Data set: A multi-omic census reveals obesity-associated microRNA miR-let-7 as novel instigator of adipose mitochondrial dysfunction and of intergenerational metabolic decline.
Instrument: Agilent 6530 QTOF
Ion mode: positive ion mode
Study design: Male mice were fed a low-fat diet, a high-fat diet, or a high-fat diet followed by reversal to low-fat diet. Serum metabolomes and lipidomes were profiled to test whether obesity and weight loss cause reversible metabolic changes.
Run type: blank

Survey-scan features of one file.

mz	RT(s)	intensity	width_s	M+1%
425.218	456	1.1e3	4	-
458.271	457	1.8e3	5	-
309.132	457	7.4e2	5	-
263.075	457	1.8e3	4	-
136.054	457	9.6e2	5	-
501.167	457	1.1e3	11	-
136.059	457	1.0e3	7	-
455.308	458	1.7e3	29	-
844.518	458	1.7e3	5	49
158.156	458	1.3e3	3	-
385.290	458	1.2e3	11	-
509.293	458	8.8e2	3	-
418.303	458	8.4e2	7	-
294.939	458	9.8e2	8	-
434.196	458	8.0e2	4	-
485.192	458	1.7e3	6	-
257.304	458	1.3e3	11	-
363.250	458	7.6e2	1	-
846.534	458	7.6e2	4	-
379.263	459	1.3e3	9	-
383.207	459	1.0e3	7	-
801.495	459	8.7e2	4	71
459.278	459	7.9e2	3	-
339.270	459	1.2e3	4	-
147.986	459	1.0e3	2	-
448.348	459	8.9e2	6	-
239.153	459	8.6e2	7	-
443.309	459	2.2e3	2	-
383.202	459	1.3e3	8	-
405.295	459	1.0e3	2	-
487.172	459	7.5e2	5	-
100.156	460	2.3e3	11	-
800.492	460	1.8e3	4	-
380.336	460	9.9e2	9	-
703.558	460	1.3e3	7	-
100.185	460	1.3e3	6	-
509.284	460	7.8e2	7	-
399.223	460	1.7e3	7	-
756.465	460	1.3e3	6	62
195.124	461	1.1e3	8	-
